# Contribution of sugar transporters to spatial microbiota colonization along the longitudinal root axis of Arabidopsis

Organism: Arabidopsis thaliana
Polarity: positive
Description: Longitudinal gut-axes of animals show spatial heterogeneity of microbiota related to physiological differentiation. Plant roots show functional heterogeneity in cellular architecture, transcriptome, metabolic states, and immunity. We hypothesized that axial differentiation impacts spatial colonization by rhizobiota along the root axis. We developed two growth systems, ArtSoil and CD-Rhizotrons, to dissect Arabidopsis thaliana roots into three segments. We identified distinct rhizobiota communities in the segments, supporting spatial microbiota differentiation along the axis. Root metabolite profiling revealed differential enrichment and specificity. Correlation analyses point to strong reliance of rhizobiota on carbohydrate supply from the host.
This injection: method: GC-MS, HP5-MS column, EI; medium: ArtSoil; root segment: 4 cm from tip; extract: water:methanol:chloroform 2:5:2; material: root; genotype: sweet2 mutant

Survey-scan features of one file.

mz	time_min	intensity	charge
201.0	10.40	1.6e3	-
257.1	10.44	6.2e3	1
142.0	10.45	3.7e3	-
84.0	10.45	1.2e3	-
113.0	10.45	2.0e3	-
85.0	10.45	3.2e3	-
66.9	10.45	1.3e3	-
297.1	10.47	1.2e3	-
191.0	10.48	1.2e3	-
117.0	10.51	4.7e3	-
132.0	10.51	3.0e3	-
129.0	10.51	2.4e3	-
229.1	10.51	5.8e3	1
145.0	10.51	1.3e3	-
201.0	10.51	1.2e3	-
185.0	10.52	1.2e3	-
142.0	10.54	3.8e3	-
141.1	10.55	1.4e3	-
85.1	10.55	4.9e3	-
99.1	10.55	2.8e3	-
71.1	10.56	6.0e3	-
113.0	10.56	2.5e3	-
84.0	10.56	1.6e3	-
169.1	10.56	1.5e3	-
116.0	10.56	1.4e3	-
183.1	10.56	1.3e3	-
102.0	10.57	1.6e3	-
70.1	10.57	3.4e3	-
82.0	10.57	2.2e3	-
115.0	10.57	2.2e3	-
195.0	10.57	1.8e3	1
156.0	10.57	1.3e3	-
167.0	10.57	1.2e3	-
337.1	10.57	3.9e3	1
352.1	10.57	3.3e3	1
83.0	10.57	2.0e3	-
171.0	10.57	1.5e3	-
88.0	10.57	1.1e3	-
283.1	10.57	7.0e3	1
282.0	10.57	1.2e3	-
129.1	10.58	6.0e3	-
157.0	10.58	4.3e3	1
111.0	10.58	1.9e3	-
252.0	10.60	3.6e3	-
209.0	10.60	2.4e3	1
98.0	10.60	1.4e3	-
128.0	10.60	1.7e3	-
210.9	10.60	1.2e3	1
170.0	10.61	1.4e3	-
207.0	10.62	4.3e3	-
187.0	10.63	1.4e3	-
174.0	10.63	1.2e3	-
221.0	10.63	1.4e3	-
350.1	10.64	6.1e3	1
141.0	10.70	1.5e3	-
255.1	10.72	8.2e3	1
155.1	10.78	1.0e4	1
253.0	10.79	4.2e3	-
179.0	10.79	5.7e3	1
243.0	10.79	2.0e3	1
227.0	10.79	1.9e3	1
225.0	10.79	1.6e3	-
269.0	10.79	1.1e3	-
136.0	10.80	1.8e3	-
352.1	10.82	1.9e3	1
142.0	10.82	5.9e3	-
206.0	10.82	5.4e3	-
283.1	10.82	3.0e3	1
337.1	10.82	2.8e3	1
100.0	10.82	1.7e3	-
188.0	10.86	2.1e3	-
97.0	10.87	2.5e3	-
262.0	10.88	1.1e3	-
503.1	10.89	3.9e3	1
326.9	10.89	6.2e3	1
415.0	10.89	5.3e3	1
341.0	10.89	3.7e3	-
342.0	10.89	1.5e3	-
505.1	10.89	1.4e3	1
399.0	10.90	2.1e3	-
271.0	10.90	8.9e3	1
199.0	10.90	1.2e3	-
169.1	10.91	1.2e3	-
85.1	10.91	8.7e3	-
113.1	10.91	2.7e3	-
98.0	10.91	2.1e3	-
99.1	10.92	4.0e3	-
83.0	10.92	1.6e3	-
155.1	10.92	1.9e3	-
335.1	10.92	7.0e3	1
101.0	10.92	6.6e3	-
307.1	10.92	5.9e3	1
217.0	10.92	5.6e3	1
72.1	10.92	4.4e3	-
221.0	10.92	3.3e3	-
306.1	10.92	3.2e3	-
143.0	10.92	3.0e3	-
70.0	10.92	2.8e3	-
264.1	10.92	1.6e3	-
202.9	10.92	1.4e3	-
175.0	10.92	9.0e3	1
265.1	10.92	6.0e3	1
117.0	10.92	6.0e3	-
171.0	10.92	4.7e3	1
207.0	10.92	4.1e3	-
163.0	10.92	1.9e3	-
305.1	10.92	1.8e3	-
116.0	10.92	1.8e3	-
119.0	10.92	1.5e3	-
263.1	10.93	4.5e3	-
319.0	10.93	2.7e3	1
135.0	10.93	2.1e3	-
222.0	10.93	1.5e3	-
112.0	10.93	1.1e3	-
141.1	10.94	1.5e3	-
84.0	10.95	2.9e3	-
209.0	10.95	1.2e3	-
129.0	10.96	2.6e3	-
243.0	10.96	1.9e3	-
109.0	10.99	2.3e3	-
95.0	10.99	1.9e3	-
123.1	10.99	3.1e3	1
179.1	10.99	1.5e3	-
97.1	11.00	6.3e3	-
99.1	11.00	5.2e3	-
67.0	11.00	2.6e3	-
81.0	11.00	1.7e3	-
98.0	11.00	1.4e3	-
86.0	11.02	2.2e3	-
176.0	11.02	1.2e3	-
175.0	11.02	2.7e3	-
200.1	11.02	1.8e3	-
102.0	11.02	1.7e3	-
112.0	11.02	1.4e3	-
100.0	11.03	4.6e3	-
128.0	11.03	3.6e3	-
146.0	11.03	3.5e3	-
83.0	11.03	2.0e3	-
88.9	11.03	1.8e3	-
162.0	11.03	1.5e3	-
159.0	11.03	1.4e3	-
103.0	11.03	6.9e3	1
161.1	11.03	6.9e3	-
243.1	11.03	6.0e3	1
101.0	11.03	5.1e3	-
115.0	11.03	5.0e3	-
88.0	11.03	2.6e3	-
145.0	11.03	2.1e3	-
275.0	11.03	1.5e3	-
184.9	11.03	1.4e3	-
111.0	11.03	3.2e3	-
172.0	11.03	1.6e3	-
141.0	11.04	2.8e3	-
143.0	11.04	1.6e3	-
217.0	11.04	1.1e3	-
129.0	11.04	2.2e3	-
114.0	11.04	1.2e3	-
227.1	11.05	1.6e3	-
221.0	11.06	2.8e3	-
341.0	11.06	1.5e3	-
108.0	11.10	1.4e3	-
66.9	11.10	2.5e3	-
68.1	11.10	1.3e3	-
128.0	11.11	2.6e3	-
96.1	11.11	7.6e3	-
72.0	11.11	7.2e3	-
214.1	11.11	5.6e3	-
95.0	11.11	5.4e3	-
70.1	11.11	5.1e3	-
116.0	11.11	4.0e3	-
82.1	11.11	2.5e3	-
110.0	11.11	2.2e3	-
89.0	11.11	1.9e3	-
228.1	11.11	1.5e3	-
138.0	11.11	1.2e3	-
109.1	11.11	1.0e4	-
132.0	11.11	7.0e3	-
113.1	11.11	6.6e3	1
173.1	11.11	6.3e3	-
201.1	11.11	5.9e3	1
121.1	11.11	4.6e3	1
71.1	11.11	4.5e3	-
87.1	11.11	4.3e3	-
115.0	11.11	3.3e3	-
185.0	11.11	3.1e3	-
137.0	11.11	3.1e3	-
61.0	11.11	2.9e3	-
172.0	11.11	2.8e3	-
101.0	11.11	2.7e3	-
93.0	11.11	2.1e3	-
171.1	11.11	2.1e3	-
227.1	11.11	1.8e3	-
187.0	11.11	1.2e3	-
81.1	11.12	2.1e3	-
199.0	11.12	1.7e3	-
208.0	11.12	3.0e3	-
223.0	11.12	1.5e3	-
191.1	11.13	4.0e3	-
192.0	11.13	1.2e3	-
142.0	11.14	2.3e3	-
175.0	11.15	1.6e3	-
174.1	11.15	5.9e3	-
369.1	11.15	2.5e3	1
267.0	11.16	2.3e3	-
349.1	11.16	2.4e3	1
205.0	11.17	1.7e3	-
217.1	11.17	2.9e3	-
221.0	11.18	2.5e3	1
114.0	11.20	2.5e3	-
128.0	11.23	5.9e3	-
61.0	11.23	2.2e3	-
208.0	11.23	1.7e3	-
348.1	11.23	2.5e3	-
293.1	11.23	1.9e3	-
189.1	11.24	4.7e3	-
172.1	11.24	3.4e3	-
132.0	11.24	3.4e3	-
115.0	11.24	2.8e3	-
190.1	11.24	2.8e3	-
160.0	11.24	2.2e3	-
118.9	11.24	2.0e3	-
118.0	11.24	1.9e3	-
133.0	11.25	9.4e3	-
216.1	11.25	7.0e3	-
72.1	11.25	5.3e3	-
334.1	11.25	4.7e3	1
292.1	11.25	4.5e3	-
142.0	11.25	4.1e3	-
70.0	11.25	3.9e3	-
163.0	11.25	3.8e3	-
244.0	11.25	2.7e3	-
245.0	11.25	2.6e3	-
205.0	11.25	2.3e3	-
221.0	11.25	2.1e3	-
143.0	11.25	2.1e3	-
99.1	11.25	1.9e3	-
155.0	11.25	1.4e3	-
350.1	11.25	1.2e3	-
306.1	11.25	8.5e3	1
349.1	11.25	2.8e3	-
191.0	11.25	1.9e3	-
246.0	11.25	1.2e3	-
144.0	11.25	1.3e3	-
214.0	11.26	2.3e3	-
273.0	11.26	1.3e3	-
121.5	11.26	5.7e3	-
93.6	11.26	1.5e3	-
121.6	11.27	4.8e3	1
154.0	11.27	2.5e3	-
228.0	11.27	1.8e3	-
140.0	11.27	3.7e3	-
112.0	11.27	2.1e3	-
141.0	11.27	1.6e3	-
283.1	11.28	1.8e3	-
237.0	11.28	2.9e3	-
276.1	11.28	2.1e3	1
84.0	11.28	9.5e3	-
186.0	11.28	2.0e3	-
254.0	11.28	1.8e3	-
169.9	11.28	1.7e3	-
224.0	11.28	1.6e3	-
198.0	11.28	1.6e3	-
238.0	11.28	1.2e3	-
240.0	11.28	1.2e3	-
297.1	11.29	2.5e3	1
232.1	11.32	4.5e3	1
146.1	11.32	4.2e3	-
144.2	11.32	3.7e3	-
218.0	11.32	1.2e3	-
216.1	11.33	9.1e3	-
143.0	11.33	7.1e3	-
129.0	11.33	2.3e3	-
144.8	11.33	2.3e3	-
140.0	11.33	2.0e3	-
114.0	11.33	2.0e3	-
116.0	11.33	1.8e3	-
68.1	11.33	1.8e3	-
219.0	11.33	1.4e3	1
246.1	11.33	8.5e3	1
100.0	11.33	8.2e3	-
133.0	11.33	7.3e3	-
172.1	11.33	6.8e3	-
142.1	11.33	6.4e3	-
217.0	11.33	2.7e3	-
214.0	11.33	2.1e3	-
221.0	11.33	1.6e3	-
102.0	11.33	1.6e3	-
112.0	11.33	1.5e3	-
71.1	11.34	5.0e3	-
85.1	11.34	4.6e3	-
113.1	11.38	3.5e3	-
96.0	11.38	4.0e3	-
139.1	11.39	9.0e3	1
109.1	11.39	7.0e3	-
132.0	11.39	6.2e3	-
215.1	11.39	4.3e3	-
144.0	11.39	3.1e3	-
116.0	11.39	3.0e3	-
87.0	11.39	2.9e3	-
257.1	11.39	2.1e3	-
145.0	11.39	2.1e3	-
110.0	11.39	2.0e3	-
228.1	11.39	1.8e3	-
121.0	11.39	1.7e3	-
185.0	11.39	1.4e3	-
227.0	11.39	1.3e3	-
210.9	11.39	1.3e3	-
125.0	11.39	1.3e3	-
143.0	11.39	1.0e4	-
216.1	11.39	7.7e3	-
217.1	11.39	4.1e3	-
95.0	11.39	3.4e3	-
201.1	11.39	3.0e3	1
129.0	11.39	3.2e3	-
172.1	11.39	1.5e3	-
218.0	11.39	1.2e3	-
171.0	11.40	3.9e3	-
199.0	11.40	1.6e3	-
314.1	11.40	9.4e3	1
329.0	11.40	1.2e3	-
206.0	11.40	1.7e3	-
66.9	11.43	2.0e3	-
185.0	11.44	1.3e3	-
134.0	11.45	9.3e3	-
107.0	11.45	4.4e3	-
161.0	11.45	1.5e3	-
248.1	11.45	1.4e3	-
129.0	11.46	3.2e3	-
177.0	11.46	1.7e3	-
143.0	11.46	1.7e3	-
62.9	11.46	1.3e3	-
191.1	11.46	4.8e3	1
128.0	11.46	3.4e3	-
91.0	11.46	3.3e3	-
135.0	11.46	2.7e3	-
81.0	11.46	2.5e3	-
233.1	11.46	2.1e3	1
124.0	11.46	1.9e3	-
189.0	11.46	1.8e3	-
95.0	11.46	1.4e3	-
88.0	11.46	1.4e3	-
207.1	11.46	7.9e3	1
247.1	11.46	5.7e3	-
175.0	11.46	4.9e3	1
205.0	11.46	3.6e3	-
151.0	11.46	3.0e3	-
221.1	11.46	2.9e3	-
179.0	11.46	2.3e3	1
163.0	11.46	1.6e3	-
219.1	11.46	1.6e3	-
145.0	11.46	1.2e3	-
235.1	11.47	2.4e3	1
116.0	11.47	2.1e3	-
164.9	11.47	1.3e3	-
243.1	11.48	1.8e3	-
120.0	11.48	1.4e3	-
245.0	11.48	1.9e3	-
327.1	11.51	2.5e3	1
211.0	11.51	2.0e3	-
92.9	11.51	1.3e3	-
205.0	11.53	1.9e3	-
217.1	11.53	2.2e3	-
220.1	11.53	1.6e3	-
292.1	11.54	3.3e3	-
160.0	11.54	1.1e3	-
201.1	11.54	1.4e3	-
83.0	11.54	3.5e3	-
231.1	11.55	2.4e3	-
317.1	11.55	1.9e3	1
191.0	11.56	3.5e3	1
66.8	11.56	2.0e3	-
232.0	11.57	1.9e3	-
242.1	11.57	1.5e3	-
228.0	11.58	1.3e3	-
175.0	11.59	1.2e3	-
100.0	11.60	2.2e3	-
220.1	11.60	1.0e4	-
218.1	11.60	8.8e3	-
243.1	11.60	2.8e3	-
295.1	11.62	4.6e3	1
66.9	11.62	2.0e3	-
356.0	11.62	1.4e3	-
207.0	11.63	5.1e3	-
341.0	11.63	3.4e3	1
355.1	11.63	2.8e3	-
207.9	11.63	1.3e3	-
324.9	11.63	1.2e3	-
326.9	11.63	1.1e3	1
281.0	11.63	1.8e3	-
266.9	11.63	1.4e3	-
208.9	11.63	1.3e3	-
219.1	11.63	3.0e3	-
215.1	11.65	1.6e3	-
83.1	11.66	3.3e3	-
159.0	11.66	1.9e3	-
244.0	11.68	1.2e3	-
292.1	11.69	3.5e3	1
220.0	11.69	1.8e3	-
362.1	11.69	1.3e3	-
205.0	11.69	2.2e3	1
